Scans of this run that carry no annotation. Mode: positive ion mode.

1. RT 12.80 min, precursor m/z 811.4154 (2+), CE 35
mass/charge intensity
-----------------------
1223.536    2
1222.557    5
1221.560    6
1166.467    3
1165.558    11
1164.527    17
1066.541    4
1065.498    6
994.518     4
801.797     5
793.447     7
792.806     3
789.073     4
788.149     17
737.521     19
736.589     100
728.023     4
723.420     2
722.626     12
681.510     2
680.546     25
679.860     29
666.970     3
666.116     14
456.202     2
308.260     3

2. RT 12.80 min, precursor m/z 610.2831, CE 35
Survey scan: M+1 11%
mass/charge intensity
-----------------------
592.264     4
578.232     9
577.195     23
449.331     26
448.207     100
437.254     4
436.086     15
434.204     2
398.221     26
397.210     100
369.295     2
368.151     13
366.232     5
365.213     11
236.209     7
195.182     14
174.153     3

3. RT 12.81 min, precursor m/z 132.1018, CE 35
mass/charge intensity
-----------------------
86.113      100

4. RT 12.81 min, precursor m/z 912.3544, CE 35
mass/charge intensity
-----------------------
892.981     14
780.645     29
779.647     17
759.932     25
648.533     56
631.167     20
606.606     10
593.613     16
590.827     8
516.651     23
515.943     12
496.536     17
458.846     100
457.223     18
454.998     15
440.979     11
416.812     14
365.017     48
364.295     30
363.119     16
342.974     18
326.790     24
324.986     30
322.764     12
309.100     19
306.889     17
284.855     32
265.330     9

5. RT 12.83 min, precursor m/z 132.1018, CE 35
mass/charge intensity
-----------------------
86.082      100

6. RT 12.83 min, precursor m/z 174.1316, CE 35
mass/charge intensity
-----------------------
170.801     3
164.806     23
162.987     12
162.122     27
157.018     2
155.980     27
154.101     28
153.202     100
146.153     14
144.975     36
143.856     4
132.952     9
132.108     17
129.957     8
128.165     14
127.018     3
114.096     22
99.097      3
97.107      7

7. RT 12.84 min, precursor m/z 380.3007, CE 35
mass/charge intensity
-----------------------
311.942     100
249.219     15

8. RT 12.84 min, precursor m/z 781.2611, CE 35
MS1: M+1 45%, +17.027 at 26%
mass/charge intensity
-----------------------
762.979     82
762.095     53
755.128     20
737.124     59
735.205     66
734.528     55
701.643     57
698.809     33
692.539     31
681.944     25
650.017     100
629.136     51
613.370     22
605.984     89
550.304     25
481.164     64
468.425     40
457.445     89
438.778     39
412.346     51
404.756     28
378.675     22
325.397     20
307.908     31
284.791     41
255.120     49
254.277     33
219.223     20

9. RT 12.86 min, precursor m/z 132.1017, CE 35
mass/charge intensity
-----------------------
86.070      100

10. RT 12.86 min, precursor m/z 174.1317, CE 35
mass/charge intensity
-----------------------
163.132     10
161.829     15
156.097     20
154.144     18
153.098     100
151.110     11
146.089     8
145.014     47
133.110     7
132.065     20
130.027     4
128.093     9
127.048     3
118.141     3
114.096     24
85.106      6

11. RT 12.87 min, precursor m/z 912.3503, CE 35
mass/charge intensity
-----------------------
895.614     12
894.148     23
837.709     16
831.169     15
811.132     26
780.399     62
779.243     42
648.997     100
648.379     31
630.930     12
590.737     36
517.217     12
516.566     75
498.704     15
496.352     24
458.964     81
457.267     28
456.394     39
441.058     22
403.041     31
400.767     18
366.747     13
364.768     71
362.908     14
326.792     47
325.076     44
307.333     31
284.974     52

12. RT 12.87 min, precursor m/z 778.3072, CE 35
mass/charge intensity
-----------------------
759.863     83
730.986     11
718.198     8
703.459     10
688.059     10
684.541     7
679.904     10
628.133     100
609.604     10
592.522     15
496.826     16
495.929     9
460.917     10
446.425     10
438.177     10
417.978     16
402.754     13
385.161     9
364.708     77
346.992     7
325.069     5
323.199     12
306.820     58
283.079     9
270.927     13
255.199     80
246.256     10
228.863     25

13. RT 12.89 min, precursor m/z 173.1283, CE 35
mass/charge intensity
-----------------------
163.919     8
161.189     18
156.055     7
155.020     26
153.157     7
145.039     16
143.001     9
132.036     100
131.089     15
128.903     5
127.038     15
117.056     9
98.992      5

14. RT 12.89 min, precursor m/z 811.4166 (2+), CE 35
mass/charge intensity
-----------------------
1222.633    5
1221.589    7
1166.755    2
1165.573    12
1164.491    15
1066.527    5
1065.550    7
995.548     2
994.491     3
801.670     7
794.561     2
793.626     9
792.664     2
788.983     5
788.152     18
737.560     17
736.587     100
727.725     3
723.514     2
722.644     13
680.968     10
680.093     45
667.035     2
666.083     12
308.069     2

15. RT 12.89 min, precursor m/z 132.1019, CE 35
mass/charge intensity
-----------------------
86.072      100

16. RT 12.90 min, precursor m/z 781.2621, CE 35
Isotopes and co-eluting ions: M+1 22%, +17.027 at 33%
mass/charge intensity
-----------------------
764.168     31
763.308     90
698.647     18
697.906     100
649.813     31
620.234     30
486.294     19
407.292     19
404.149     9
395.160     23
366.852     17
365.739     20
364.889     23
345.275     31

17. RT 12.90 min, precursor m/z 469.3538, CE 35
mass/charge intensity
-----------------------
461.077     10
459.714     12
454.058     13
453.143     10
452.163     14
451.070     100
446.754     15
445.539     16
436.272     11
428.159     20
425.326     10
424.036     22
423.168     23
420.981     9
415.976     10
378.914     27
376.969     10
376.365     16
366.835     14
362.965     26
351.092     11
340.192     26
335.043     10
321.340     10
307.010     80
296.079     14
249.034     10
187.130     9

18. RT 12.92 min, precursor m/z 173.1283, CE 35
mass/charge intensity
-----------------------
164.057     4
162.013     4
156.084     4
155.126     25
153.147     13
149.987     2
145.047     25
143.126     10
136.965     2
132.019     100
127.039     13
117.160     6
115.072     3
99.057      5
97.082      6

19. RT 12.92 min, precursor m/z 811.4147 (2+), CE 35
mass/charge intensity
-----------------------
1222.638    4
1221.551    6
1166.595    3
1165.550    9
1164.550    16
1066.462    3
1065.512    7
994.453     3
801.677     5
793.605     6
788.992     3
788.132     18
737.480     17
736.578     100
728.603     2
727.741     4
723.524     2
722.631     13
680.603     29
679.858     29
667.059     3
666.063     13
308.253     2

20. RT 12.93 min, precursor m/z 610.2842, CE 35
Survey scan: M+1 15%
mass/charge intensity
-----------------------
592.191     2
591.340     2
578.284     12
577.265     22
449.221     31
448.244     100
437.198     4
436.169     15
434.144     4
398.261     29
397.239     93
369.225     4
368.205     10
366.220     5
365.206     10
236.163     7
224.231     3
196.161     3
195.066     17
174.101     3

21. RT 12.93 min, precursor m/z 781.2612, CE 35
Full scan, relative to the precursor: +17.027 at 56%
mass/charge intensity
-----------------------
764.178     28
762.847     55
734.487     20
722.903     26
698.477     95
691.666     20
690.739     38
670.474     81
600.025     64
591.463     100
588.756     64
547.955     20
538.353     18
466.399     84
464.433     21
436.488     58
364.813     23
350.204     21
249.154     34
243.186     48

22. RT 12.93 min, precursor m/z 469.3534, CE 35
mass/charge intensity
-----------------------
460.707     10
455.039     13
453.942     26
451.775     13
450.942     100
446.103     11
428.026     21
425.209     16
424.131     19
423.258     47
409.095     10
380.176     11
379.111     32
367.017     10
363.151     27
351.000     24
339.765     18
338.016     9
335.136     37
333.272     14
321.328     18
319.049     10
307.089     100
264.284     11
255.162     15
213.062     9
190.931     9
156.145     8

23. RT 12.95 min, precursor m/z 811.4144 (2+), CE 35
mass/charge intensity
-----------------------
1222.633    4
1221.534    8
1166.630    3
1165.557    11
1164.510    19
1066.600    4
1065.549    7
994.405     4
801.759     6
794.160     2
793.384     9
789.060     4
788.141     18
737.595     20
736.607     100
728.608     3
727.697     3
723.705     5
722.713     12
681.707     2
680.876     8
680.094     54
666.906     2
666.076     13
657.861     2
538.342     2
456.275     2
308.171     3

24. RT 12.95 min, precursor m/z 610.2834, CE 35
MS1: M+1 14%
mass/charge intensity
-----------------------
592.305     2
578.300     10
577.269     23
449.209     25
448.154     96
437.158     4
436.099     15
434.234     3
404.314     2
398.258     31
397.288     100
369.297     4
368.125     13
366.254     6
365.253     12
348.234     2
236.225     8
224.209     2
195.106     15

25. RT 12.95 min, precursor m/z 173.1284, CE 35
mass/charge intensity
-----------------------
163.995     4
162.021     4
161.151     17
156.040     5
155.026     34
153.070     17
150.112     3
145.029     20
143.009     10
132.034     100
129.097     3
128.162     2
127.058     14
117.099     5
115.038     6
99.082      10
97.124      2
85.091      3
59.001      6

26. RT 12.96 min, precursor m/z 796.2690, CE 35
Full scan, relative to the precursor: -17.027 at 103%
mass/charge intensity
-----------------------
777.757     28
760.512     75
751.322     24
737.758     23
706.212     18
689.979     16
675.857     8
669.744     24
665.112     34
640.726     22
627.780     60
603.749     24
599.477     7
592.927     17
586.689     62
585.367     39
550.986     43
534.765     24
514.254     27
438.368     11
406.237     100
347.166     12
342.371     14
307.064     38
255.217     56

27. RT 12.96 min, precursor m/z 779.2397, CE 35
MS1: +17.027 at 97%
mass/charge intensity
-----------------------
761.125     84
735.022     32
732.666     26
725.747     39
644.021     47
628.417     37
623.163     72
616.997     61
613.997     38
604.274     41
601.182     11
584.993     73
550.761     34
546.688     14
531.689     100
522.873     22
505.499     17
441.398     36
402.341     28
364.684     27
358.073     33
310.108     76
272.840     42

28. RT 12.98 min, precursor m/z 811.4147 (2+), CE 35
mass/charge intensity
-----------------------
1222.480    4
1221.598    5
1166.661    4
1165.573    10
1164.558    16
1066.545    4
1065.600    8
995.474     2
994.309     3
802.518     2
801.646     9
793.654     5
792.915     3
789.092     5
788.094     15
737.577     16
736.617     100
727.845     5
723.096     6
722.396     8
681.113     7
680.113     46
666.928     3
666.064     13
308.292     3

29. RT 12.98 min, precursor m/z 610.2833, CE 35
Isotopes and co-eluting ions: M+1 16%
mass/charge intensity
-----------------------
592.287     4
578.241     10
577.286     23
449.178     31
448.128     98
437.240     4
436.084     14
434.222     2
398.338     26
397.274     100
369.159     3
368.143     9
366.284     5
365.249     12
236.168     7
224.195     2
195.067     14

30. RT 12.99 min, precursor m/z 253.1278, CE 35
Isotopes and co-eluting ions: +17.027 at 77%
mass/charge intensity
-----------------------
245.264     4
236.964     28
235.093     26
224.953     12
223.052     4
216.909     19
211.962     14
211.204     4
208.974     6
208.186     16
207.199     13
199.052     27
197.239     9
195.092     3
169.020     7
165.930     2
164.949     3
163.043     100
156.868     3
154.972     2
151.154     5
144.927     27
136.158     2
133.098     2
127.126     8
90.893      19
85.093      7

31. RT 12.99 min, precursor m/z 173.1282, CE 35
mass/charge intensity
-----------------------
164.097     4
156.137     6
155.099     26
153.120     6
145.002     25
143.060     9
141.154     3
132.055     100
131.075     15
128.980     6
127.062     13
116.949     3
115.068     3
99.058      5
85.005      3
77.051      2

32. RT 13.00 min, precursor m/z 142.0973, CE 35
mass/charge intensity
-----------------------
114.055     8
97.942      100

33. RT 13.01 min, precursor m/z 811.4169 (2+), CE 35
mass/charge intensity
-----------------------
1222.565    4
1221.616    5
1166.622    2
1165.519    9
1164.526    14
1066.552    4
1065.452    7
995.504     2
994.532     3
801.652     7
794.086     6
793.059     8
788.971     4
788.092     18
738.045     3
737.393     14
736.580     100
727.744     4
723.450     2
722.602     11
680.986     11
680.097     45
666.088     12
456.239     2
308.158     2

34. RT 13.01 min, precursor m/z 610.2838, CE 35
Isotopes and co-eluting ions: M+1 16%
mass/charge intensity
-----------------------
592.183     5
591.281     3
578.281     9
577.246     19
449.201     24
448.172     100
437.225     3
436.113     15
434.166     2
398.326     22
397.286     96
369.296     2
368.172     9
366.270     6
365.292     12
348.223     2
236.188     9
224.238     3
195.136     14

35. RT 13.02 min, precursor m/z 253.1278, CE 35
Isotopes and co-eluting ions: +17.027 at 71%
mass/charge intensity
-----------------------
237.031     52
236.192     26
235.040     45
225.782     2
224.802     8
217.060     34
216.023     3
214.263     4
212.093     15
211.147     3
209.039     11
208.154     34
207.126     25
199.099     36
193.167     6
183.057     3
174.882     3
169.081     10
163.075     100
157.159     6
151.188     4
147.068     3
145.088     45
136.155     19
127.043     12
124.108     3
97.128      9
91.010      20

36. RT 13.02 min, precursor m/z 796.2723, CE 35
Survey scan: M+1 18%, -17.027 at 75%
mass/charge intensity
-----------------------
786.486     6
778.459     7
766.100     9
761.069     16
760.084     100
738.500     32
731.331     5
724.671     12
714.001     11
663.322     7
661.651     19
656.994     77
628.948     22
627.965     22
604.841     5
570.549     6
496.668     22
494.708     16
490.336     5
478.575     11
477.927     5
460.164     7
443.141     6
438.884     6
418.719     9
364.832     12
265.023     10
255.083     7

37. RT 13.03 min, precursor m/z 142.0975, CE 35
mass/charge intensity
-----------------------
114.083     7
97.943      100

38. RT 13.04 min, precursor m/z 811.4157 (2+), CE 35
mass/charge intensity
-----------------------
1222.655    4
1221.625    8
1166.617    3
1165.584    12
1164.480    14
1066.572    3
1065.518    8
994.439     4
801.725     6
794.053     3
793.166     7
789.060     6
788.130     16
737.576     22
736.592     100
727.768     4
723.615     3
722.656     13
681.533     2
680.505     32
679.845     27
666.084     15
538.073     2
456.250     2

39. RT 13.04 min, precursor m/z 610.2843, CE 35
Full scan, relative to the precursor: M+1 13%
mass/charge intensity
-----------------------
592.433     4
591.547     3
578.385     12
577.310     20
449.233     30
448.215     100
437.189     3
436.227     13
413.294     3
398.279     28
397.186     94
368.168     10
366.244     5
365.234     12
236.212     8
224.191     2
195.204     13
174.163     2

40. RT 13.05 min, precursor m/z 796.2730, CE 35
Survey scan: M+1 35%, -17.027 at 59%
mass/charge intensity
-----------------------
789.272     21
786.399     21
778.400     5
761.159     13
760.535     26
707.016     8
697.927     29
690.299     11
682.419     21
671.970     22
645.112     12
633.442     55
629.199     5
628.545     100
598.393     8
579.108     26
570.138     32
499.811     17
477.771     18
445.138     52
364.859     67
349.224     19
314.239     25
265.146     8
255.133     10

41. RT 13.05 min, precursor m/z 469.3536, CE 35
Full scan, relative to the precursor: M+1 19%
mass/charge intensity
-----------------------
459.913     5
453.837     5
452.139     16
450.987     79
439.022     5
432.843     16
424.308     11
423.706     13
422.760     19
420.242     7
412.463     14
407.062     5
405.037     8
377.283     5
367.049     4
364.996     10
352.763     4
351.087     12
348.406     4
346.938     4
340.117     34
335.307     9
320.980     6
307.881     6
307.080     100
293.310     4
284.037     7
251.306     4

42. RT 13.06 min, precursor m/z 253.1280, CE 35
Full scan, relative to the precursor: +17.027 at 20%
mass/charge intensity
-----------------------
237.054     55
236.143     26
235.126     71
225.180     15
217.094     23
212.020     22
209.110     9
208.202     46
207.112     48
199.052     14
197.151     25
195.252     5
178.139     6
172.997     4
169.014     6
162.968     100
157.004     5
151.159     6
145.169     32
140.990     4
137.176     5
136.136     53
127.092     9
109.044     4
97.010      6
95.105      3
90.920      12
85.086      9

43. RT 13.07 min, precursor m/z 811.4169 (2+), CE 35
mass/charge intensity
-----------------------
1223.572    3
1222.640    7
1221.515    9
1166.505    5
1165.560    17
1164.548    27
1066.498    6
1065.495    12
994.461     5
802.563     3
801.676     10
794.084     10
793.247     11
789.476     4
788.578     16
787.819     10
737.051     100
736.316     85
727.757     8
723.561     4
722.583     20
681.490     5
680.888     13
680.070     72
666.509     10
665.774     9
439.064     3
308.264     5

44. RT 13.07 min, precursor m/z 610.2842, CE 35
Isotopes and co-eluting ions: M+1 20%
mass/charge intensity
-----------------------
592.269     4
578.314     11
577.287     27
560.366     2
449.194     33
448.207     94
437.161     6
436.135     15
434.213     2
404.114     2
398.271     33
397.277     100
369.253     2
368.172     12
366.316     5
365.275     12
354.179     2
236.220     6
195.166     15
174.158     3

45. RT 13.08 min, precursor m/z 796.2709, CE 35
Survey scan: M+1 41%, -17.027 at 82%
mass/charge intensity
-----------------------
777.533     70
760.369     100
758.894     33
746.415     16
742.711     19
708.354     43
706.989     38
678.655     35
657.436     25
646.954     12
646.299     23
645.648     27
628.749     29
579.620     25
568.755     42
543.694     15
531.021     6
495.699     14
461.034     11
454.920     53
364.683     76
353.209     17
351.310     16
265.151     17

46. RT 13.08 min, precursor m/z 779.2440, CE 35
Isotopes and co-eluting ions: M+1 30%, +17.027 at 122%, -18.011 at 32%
mass/charge intensity
-----------------------
745.630     21
702.620     74
681.401     21
677.004     100
646.386     23
632.640     50
605.419     9
513.123     88
500.270     34
446.071     13
431.026     18
342.127     23

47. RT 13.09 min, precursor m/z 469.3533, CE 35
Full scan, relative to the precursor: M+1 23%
mass/charge intensity
-----------------------
455.055     6
452.936     11
451.776     8
450.955     100
427.967     14
422.920     13
395.153     5
394.157     29
386.914     8
380.875     9
378.449     9
377.007     5
371.338     5
368.719     5
364.974     7
351.046     34
340.022     32
336.159     9
335.079     25
321.139     11
317.342     6
314.982     11
310.861     5
307.167     38
287.131     7
277.302     5
251.268     15
219.235     12

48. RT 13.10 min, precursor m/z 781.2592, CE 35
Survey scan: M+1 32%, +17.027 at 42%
mass/charge intensity
-----------------------
772.019     74
763.193     34
733.022     36
720.349     17
717.180     28
700.157     36
698.560     17
697.269     100
685.648     23
683.056     20
665.481     9
663.466     13
648.560     63
642.288     29
637.300     47
631.226     58
629.283     38
574.119     15
567.074     19
490.809     8
415.065     27
403.950     32
401.886     37
324.923     53
310.037     52
282.121     12

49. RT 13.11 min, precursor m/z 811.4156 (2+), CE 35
mass/charge intensity
-----------------------
1222.633    5
1221.575    8
1166.635    2
1165.487    11
1164.490    15
1066.517    4
1065.546    7
994.536     4
802.115     5
801.506     3
793.977     4
793.172     7
789.036     5
788.095     18
737.514     19
736.615     100
728.698     2
727.768     5
723.175     10
722.356     6
680.983     9
680.097     46
671.088     2
666.968     2
665.993     10
308.172     3

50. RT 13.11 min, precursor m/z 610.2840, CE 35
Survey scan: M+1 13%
mass/charge intensity
-----------------------
592.324     3
591.389     2
578.355     8
577.264     23
449.202     32
448.233     98
437.222     4
436.195     16
413.289     2
398.286     32
397.228     100
369.302     3
368.248     12
366.210     4
365.235     12
348.182     2
236.199     9
224.167     3
196.045     2
195.082     13
174.168     3

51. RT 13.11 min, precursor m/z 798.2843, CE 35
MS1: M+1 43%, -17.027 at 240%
mass/charge intensity
-----------------------
780.239     100
770.208     32
684.650     6
682.878     18
675.978     11
657.007     56
648.983     38
648.282     14
631.958     71
609.184     24
590.966     68
587.180     7
582.289     28
516.866     7
439.727     12
392.098     21

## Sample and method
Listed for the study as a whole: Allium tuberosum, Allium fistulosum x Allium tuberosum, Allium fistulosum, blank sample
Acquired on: LTQ-FT (Thermo Fisher Scientific)
Sample: tissue: leaf; organism: Allium fistulosum x Allium tuberosum; cultivar: Nakamidori
Study: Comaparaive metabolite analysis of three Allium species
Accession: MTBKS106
